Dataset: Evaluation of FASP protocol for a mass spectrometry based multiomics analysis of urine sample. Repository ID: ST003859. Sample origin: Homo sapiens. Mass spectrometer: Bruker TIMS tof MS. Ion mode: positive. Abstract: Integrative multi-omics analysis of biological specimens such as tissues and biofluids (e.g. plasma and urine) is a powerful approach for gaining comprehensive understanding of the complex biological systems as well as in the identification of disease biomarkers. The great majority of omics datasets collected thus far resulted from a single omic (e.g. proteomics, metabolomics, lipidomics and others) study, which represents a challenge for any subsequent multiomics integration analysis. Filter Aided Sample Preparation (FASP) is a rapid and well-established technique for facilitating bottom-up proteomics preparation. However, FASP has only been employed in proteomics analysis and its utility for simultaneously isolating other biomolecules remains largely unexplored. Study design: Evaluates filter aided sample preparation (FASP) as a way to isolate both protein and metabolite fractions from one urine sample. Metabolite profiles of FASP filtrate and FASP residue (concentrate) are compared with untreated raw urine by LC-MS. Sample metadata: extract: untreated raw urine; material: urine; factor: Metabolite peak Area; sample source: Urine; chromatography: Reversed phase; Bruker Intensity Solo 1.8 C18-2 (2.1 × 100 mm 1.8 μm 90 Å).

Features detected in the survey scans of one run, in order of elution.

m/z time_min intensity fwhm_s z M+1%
283.201 9.28 2.4e3 10 1 21
1049.517 9.28 1.7e3 3 - -
379.206 9.29 2.0e3 7 - -
269.186 9.30 5.5e3 8 - -
389.175 9.30 3.9e3 7 - -
253.139 9.30 1.7e3 8 - -
213.145 9.31 8.3e3 8 1 16
411.157 9.31 8.3e3 8 1 27
251.175 9.31 2.7e3 8 1 22
429.167 9.31 2.3e3 10 - -
503.218 9.31 2.2e3 9 1 30
195.135 9.32 8.5e3 7 1 17
513.292 9.32 2.1e3 5 1 28
170.057 9.33 7.7e3 9 - -
317.206 9.33 2.3e3 9 - -
382.253 9.33 1.8e3 6 - -
541.124 9.34 6.4e3 9 1 33
519.142 9.34 4.2e3 9 - -
307.092 9.34 3.5e3 9 - -
115.052 9.34 2.3e3 9 - -
225.106 9.34 2.2e3 8 - -
558.283 9.34 2.0e3 5 1 36
295.092 9.34 1.8e3 9 - -
55.053 9.34 1.7e3 10 - -
536.169 9.35 3.4e3 9 1 34
76.038 9.35 2.0e3 7 - -
283.167 9.35 1.9e3 9 - -
200.125 9.36 4.6e3 8 1 23
450.209 9.36 4.2e3 6 - -
397.228 9.37 2.9e3 6 - -
489.224 9.37 2.4e3 7 - -
543.283 9.37 6.9e3 9 1 35
500.278 9.37 5.6e3 10 1 37
506.288 9.37 3.9e3 5 1 30
315.129 9.37 3.0e3 7 1 19
735.436 9.37 1.9e3 3 1 53
486.166 9.38 4.1e3 8 1 40
384.269 9.38 2.4e3 5 - -
307.222 9.38 2.1e3 9 - -
254.195 9.38 2.0e3 9 - -
602.291 9.39 9.6e3 9 1 38
204.084 9.39 8.2e3 9 - -
229.122 9.39 4.5e3 5 1 25
466.309 9.39 3.8e3 7 1 34
297.164 9.39 3.1e3 7 - -
494.286 9.40 3.5e3 7 - -
506.237 9.40 2.9e3 9 - -
463.173 9.40 2.1e3 9 - -
351.248 9.41 1.9e3 9 - -
430.289 9.42 4.7e3 9 1 26
305.206 9.42 3.0e3 8 1 20
222.094 9.42 2.0e3 8 - -
415.188 9.42 2.0e3 11 - -
412.278 9.42 1.8e3 12 1 36
297.176 9.43 2.1e3 21 - -
382.253 9.43 1.9e3 5 - -
449.246 9.43 1.8e3 8 - -
468.216 9.43 1.8e3 9 - -
343.131 9.44 2.4e3 5 - -
253.191 9.45 9.1e3 9 - -
289.212 9.45 5.0e3 9 - -
448.235 9.45 4.5e3 8 - -
483.251 9.45 2.6e3 9 - -
462.169 9.46 7.0e3 9 - -
239.160 9.46 3.7e3 11 1 22
257.171 9.47 2.1e3 9 - -
223.093 9.48 2.6e3 10 1 20
130.048 9.48 1.9e3 8 - -
518.289 9.49 4.6e3 5 1 29
307.159 9.49 3.4e3 9 - -
345.165 9.50 3.4e3 8 1 24
421.105 9.50 2.8e3 10 - -
179.140 9.50 2.2e3 5 - -
181.083 9.51 2.8e3 8 - -
263.160 9.51 2.0e3 19 - -
450.209 9.52 4.1e3 6 1 42
232.982 9.52 2.9e3 35 - -
453.167 9.52 2.3e3 9 - -
501.256 9.52 2.2e3 5 1 29
201.052 9.53 2.9e3 9 - -
339.118 9.53 2.2e3 8 - -
454.176 9.54 3.1e3 9 - -
399.195 9.54 2.9e3 19 - -
457.198 9.54 2.5e3 10 - -
477.167 9.54 2.4e3 10 - -
277.139 9.55 7.6e3 9 1 28
165.089 9.55 3.6e3 9 - -
241.176 9.55 2.0e3 10 - -
237.145 9.56 4.5e3 10 - -
268.151 9.56 2.3e3 8 1 27
259.129 9.56 2.0e3 10 1 24
311.156 9.57 4.7e3 9 1 22
302.171 9.57 4.3e3 4 1 25
334.124 9.57 3.9e3 9 1 18
532.304 9.57 2.1e3 3 - -
235.166 9.57 1.8e3 9 - -
253.150 9.57 1.7e3 6 - -
318.205 9.57 5.9e3 6 1 19
356.238 9.57 1.9e3 7 - -
284.124 9.57 1.8e3 10 - -
541.268 9.58 3.7e3 9 - -
464.229 9.58 3.5e3 9 - -
498.263 9.59 4.6e3 8 - -
305.207 9.60 4.5e3 8 1 18
413.172 9.61 3.9e3 9 - -
215.161 9.61 2.6e3 3 - -
197.078 9.61 2.5e3 7 - -
363.211 9.62 4.6e3 8 1 32
549.259 9.62 4.6e3 10 - -
279.155 9.62 3.4e3 9 1 22
260.255 9.62 2.7e3 5 - -
335.180 9.62 2.0e3 9 1 34
551.202 9.62 1.8e3 8 - -
472.211 9.62 1.7e3 4 1 39
220.094 9.63 1.9e3 5 - -
511.282 9.63 1.7e3 10 1 54
510.271 9.64 3.2e3 5 - -
430.289 9.64 1.7e3 8 1 41
219.171 9.65 3.2e3 10 - -
496.157 9.65 2.0e3 10 - -
269.171 9.65 2.0e3 5 - -
553.286 9.66 3.1e3 6 - -
547.244 9.66 2.8e3 10 1 41
395.200 9.66 2.3e3 9 - -
349.232 9.67 9.5e3 5 1 28
503.218 9.67 6.2e3 8 1 31
525.262 9.68 5.1e3 6 1 32
269.186 9.68 3.9e3 9 - -
268.096 9.68 3.2e3 7 1 13
555.301 9.68 2.3e3 4 1 35
233.077 9.68 1.9e3 10 - -
465.241 9.70 7.7e3 8 - -
466.310 9.70 3.6e3 8 1 33
413.211 9.70 2.9e3 12 1 29
412.278 9.70 2.3e3 8 - -
490.200 9.72 9.6e3 6 1 26
237.181 9.72 6.7e3 9 - -
439.188 9.72 3.2e3 15 - -
253.140 9.72 2.0e3 9 - -
478.164 9.72 2.0e3 8 - -
340.243 9.73 8.7e3 11 1 25
547.137 9.73 7.7e3 9 1 34
333.237 9.73 4.5e3 4 1 26
315.227 9.73 3.6e3 10 - -
435.193 9.73 2.7e3 9 - -
201.160 9.73 2.5e3 10 - -
403.224 9.73 2.4e3 12 1 27
544.304 9.73 2.3e3 4 1 54
297.217 9.73 2.3e3 5 - -
413.174 9.74 4.5e3 10 - -
378.222 9.74 1.8e3 8 - -
223.166 9.75 4.9e3 11 1 22
237.145 9.75 4.6e3 10 - -
180.099 9.75 3.2e3 7 - -
288.122 9.75 3.0e3 5 1 32
221.077 9.75 1.9e3 6 - -
146.025 9.75 1.8e3 8 - -
331.222 9.76 6.8e3 10 - -
204.084 9.76 6.3e3 8 - -
492.216 9.76 4.0e3 9 - -
328.115 9.76 2.8e3 6 - -
260.127 9.76 2.5e3 5 - -
222.094 9.76 2.1e3 12 - -
314.171 9.76 1.7e3 6 - -
602.290 9.76 7.7e3 7 - -
557.118 9.76 4.6e3 4 1 33
306.133 9.76 4.1e3 6 - -
428.310 9.76 2.1e3 5 - -
299.193 9.76 1.8e3 12 - -
156.136 9.77 4.5e3 8 - -
453.203 9.77 3.2e3 9 1 22
257.153 9.77 1.8e3 9 - -
202.141 9.78 6.9e3 7 - -
481.218 9.78 2.6e3 4 1 27
318.169 9.79 3.8e3 7 - -
603.294 9.79 2.7e3 9 - -
529.287 9.79 2.5e3 7 - -
302.171 9.80 9.0e3 10 1 26
448.299 9.80 3.0e3 8 - -
55.053 9.80 2.8e3 8 - -
371.107 9.82 2.4e3 8 - -
397.107 9.84 2.6e3 10 - -
114.126 9.85 5.1e3 8 - -
160.131 9.85 4.5e3 7 - -
224.122 9.85 4.2e3 8 - -
239.161 9.85 2.5e3 10 - -
115.052 9.86 2.7e3 16 - -
624.329 9.88 8.2e3 9 1 36
259.169 9.88 4.9e3 5 1 24
534.319 9.88 4.6e3 8 1 37
276.195 9.88 3.9e3 5 - -
304.187 9.88 3.8e3 5 - -
500.182 9.88 2.7e3 9 - -
480.213 9.89 8.4e3 5 - -
312.080 9.89 7.3e3 9 1 19
272.088 9.89 2.2e3 9 - -
353.152 9.89 1.9e3 8 - -
329.153 9.89 1.8e3 10 - -
384.269 9.91 3.8e3 5 - -
310.161 9.92 2.3e3 4 - -
463.225 9.92 2.1e3 4 1 28
219.171 9.93 2.3e3 6 1 23
215.067 9.93 2.1e3 9 - -
185.057 9.94 4.1e3 10 - -
173.057 9.94 3.5e3 10 - -
303.191 9.94 3.3e3 8 - -
273.217 9.94 1.8e3 12 - -
569.118 9.95 5.9e3 9 - -
255.207 9.95 4.1e3 9 - -
437.209 9.95 3.0e3 10 - -
547.137 9.95 2.8e3 4 - -
323.087 9.95 2.1e3 4 - -
300.194 9.96 2.7e3 3 - -
283.169 9.96 2.6e3 5 - -
295.222 9.98 2.2e3 3 - -
529.254 9.98 1.9e3 8 - -
384.178 9.98 1.7e3 11 - -
289.186 10.00 2.9e3 6 1 23
566.178 10.00 2.7e3 10 - -
571.133 10.01 9.0e3 10 1 35
247.176 10.01 5.0e3 8 1 17
613.386 10.01 3.6e3 5 1 38
355.112 10.01 2.9e3 10 1 35
180.099 10.01 2.4e3 8 - -
305.181 10.01 2.2e3 9 - -
596.371 10.01 1.9e3 7 1 35
233.077 10.02 8.4e3 9 - -
371.107 10.02 4.1e3 9 - -
203.176 10.02 1.8e3 10 - -
301.212 10.02 1.8e3 8 - -
235.166 10.03 7.8e3 9 - -
393.185 10.03 3.0e3 10 1 27
335.086 10.03 3.0e3 9 1 24
189.161 10.03 2.8e3 10 - -
419.221 10.03 2.3e3 5 - -
217.155 10.03 2.3e3 10 - -
263.160 10.03 1.9e3 9 - -
401.211 10.04 6.7e3 10 1 27
411.195 10.04 5.4e3 9 - -
225.182 10.04 4.7e3 10 1 17
271.201 10.04 3.4e3 10 1 22
243.192 10.04 2.9e3 7 - -
381.206 10.04 2.8e3 10 1 23
233.114 10.04 2.4e3 8 - -
253.191 10.04 1.8e3 16 - -
570.122 10.04 1.8e3 9 - -
437.231 10.04 1.8e3 5 - -
205.177 10.05 4.5e3 11 1 16
355.258 10.05 2.4e3 7 - -
251.124 10.05 2.4e3 9 - -
382.253 10.05 1.8e3 5 1 41
504.179 10.06 2.3e3 6 - -
637.374 10.06 2.3e3 6 - -
477.229 10.06 1.9e3 6 - -
363.196 10.06 1.8e3 10 1 34
557.317 10.07 6.0e3 5 1 32
476.185 10.07 3.6e3 11 1 38
476.224 10.10 7.0e3 6 - -
735.544 10.11 7.2e3 3 1 40
93.053 10.12 3.6e3 8 - -
261.202 10.12 2.4e3 11 - -
459.213 10.13 8.1e3 10 1 22
256.260 10.13 3.5e3 5 - -
505.197 10.14 4.2e3 11 1 33
289.176 10.14 2.6e3 9 1 23
207.171 10.14 2.4e3 3 - -
71.085 10.14 2.3e3 3 - -
306.202 10.15 5.8e3 5 - -
500.242 10.15 2.1e3 9 1 26
307.187 10.15 2.1e3 5 - -
303.080 10.15 1.8e3 9 - -
312.080 10.15 1.8e3 3 - -
212.234 10.16 3.6e3 4 1 16
230.673 10.16 3.3e3 4 - -
597.355 10.17 3.1e3 9 - -
285.163 10.18 1.8e3 6 - -
367.214 10.19 2.7e3 4 1 28
237.181 10.19 2.5e3 13 1 23
449.247 10.19 1.9e3 5 1 33
299.233 10.20 3.6e3 5 1 20
531.302 10.21 6.1e3 5 1 35
61.039 10.21 5.7e3 11 - -
288.286 10.21 4.9e3 10 - -
407.198 10.21 3.6e3 8 - -
511.283 10.21 2.2e3 10 1 31
393.219 10.21 2.0e3 10 - -
281.222 10.21 1.8e3 5 - -
429.179 10.22 3.2e3 6 1 33
83.084 10.22 3.2e3 8 - -
533.264 10.22 2.7e3 10 - -
368.274 10.23 4.4e3 5 1 19
490.200 10.23 2.8e3 10 1 35
199.018 10.23 2.7e3 9 - -
315.176 10.23 2.6e3 10 - -
317.243 10.23 2.4e3 10 1 30
615.365 10.24 3.2e3 9 1 43
301.194 10.24 2.2e3 9 - -
334.290 10.25 4.6e3 5 1 23
299.192 10.25 4.1e3 9 - -
293.132 10.25 3.5e3 9 - -
344.274 10.26 5.2e3 5 1 22
321.174 10.26 3.6e3 9 1 20
465.242 10.26 3.5e3 9 1 34
357.173 10.26 1.9e3 9 - -
367.131 10.27 7.1e3 10 - -
242.244 10.27 3.8e3 5 1 19
290.746 10.27 3.8e3 3 - -
57.069 10.30 2.4e3 11 - -
453.203 10.30 2.0e3 11 1 31
233.114 10.30 1.9e3 4 - -
177.037 10.31 4.3e3 8 - -
251.122 10.31 3.4e3 11 1 20
159.027 10.31 2.8e3 3 - -
139.146 10.31 2.4e3 8 - -
371.141 10.31 1.9e3 9 - -
353.189 10.32 3.4e3 14 1 26
379.206 10.32 2.4e3 8 1 31
577.217 10.32 2.2e3 4 1 41
519.212 10.33 4.9e3 8 1 34
318.129 10.34 3.8e3 10 1 21
295.147 10.34 3.5e3 7 - -
485.229 10.34 4.6e3 5 - -
289.212 10.34 4.3e3 10 - -
355.258 10.34 1.8e3 15 1 25
266.169 10.36 6.4e3 8 - -
321.201 10.36 3.1e3 9 1 31
373.268 10.36 2.8e3 12 - -
491.254 10.37 3.4e3 9 - -
357.273 10.38 5.7e3 15 1 27
431.236 10.38 1.9e3 9 - -
453.166 10.39 9.0e3 11 1 26
340.111 10.39 3.7e3 11 - -
514.257 10.39 2.3e3 10 1 33
165.088 10.40 3.6e3 8 1 15
197.078 10.40 2.8e3 8 - -
200.234 10.40 2.2e3 6 - -
288.285 10.41 9.3e3 5 1 26
320.184 10.41 2.2e3 9 - -
288.249 10.42 6.5e3 5 - -
476.184 10.42 2.7e3 9 - -
451.262 10.43 4.9e3 9 1 28
478.281 10.43 2.4e3 9 - -
495.288 10.43 1.9e3 10 1 41
301.248 10.44 4.4e3 10 - -
226.177 10.44 3.4e3 7 - -
439.188 10.44 3.0e3 16 - -
459.267 10.44 2.4e3 10 1 46
629.380 10.44 2.0e3 5 1 56
626.345 10.45 5.9e3 5 1 40
324.246 10.45 3.2e3 6 - -
427.226 10.45 2.7e3 3 - -
445.237 10.45 2.3e3 3 - -
409.215 10.45 2.2e3 9 - -
251.197 10.45 2.2e3 4 1 22
260.255 10.46 6.2e3 5 1 19
487.223 10.46 4.7e3 5 1 28
275.233 10.46 2.4e3 10 1 27
525.273 10.46 1.9e3 3 1 28
482.268 10.46 1.8e3 9 - -
253.191 10.47 2.5e3 11 1 19
271.201 10.48 4.4e3 11 - -
81.069 10.48 2.3e3 13 - -
321.212 10.48 1.9e3 6 - -
413.174 10.49 2.6e3 5 - -
343.194 10.49 2.6e3 9 - -
477.278 10.52 8.3e3 10 - -
355.204 10.52 2.5e3 9 1 21
573.330 10.53 8.8e3 9 1 34
433.252 10.53 4.8e3 9 - -
258.275 10.53 3.7e3 4 - -
283.238 10.53 3.3e3 10 1 30
267.118 10.53 2.4e3 15 - -
323.180 10.53 2.3e3 7 - -
430.289 10.53 2.1e3 11 1 30
369.147 10.54 3.1e3 10 - -
235.128 10.54 1.7e3 8 - -
416.198 10.55 2.0e3 8 1 36
253.137 10.56 4.0e3 11 1 22
368.184 10.59 7.4e3 5 1 25
288.286 10.59 6.5e3 5 1 21
272.254 10.59 6.0e3 6 1 22
368.274 10.59 2.9e3 6 1 37
344.184 10.59 2.7e3 9 1 29
224.125 10.60 2.6e3 9 - -
238.177 10.62 3.1e3 8 - -
436.187 10.62 2.1e3 4 - -
414.206 10.63 7.0e3 10 - -
557.317 10.63 4.7e3 5 - -
405.257 10.63 4.2e3 8 - -
466.190 10.63 2.7e3 7 1 27
299.105 10.63 2.6e3 10 - -
376.206 10.63 2.4e3 8 1 25
476.184 10.64 4.1e3 10 - -
167.991 10.65 9.4e3 10 1 10
505.195 10.66 1.9e3 4 - -
558.320 10.66 1.9e3 5 1 46
485.261 10.66 1.9e3 6 1 33
441.203 10.67 3.6e3 6 1 25
393.146 10.67 2.0e3 5 1 23
344.274 10.68 2.0e3 5 1 25
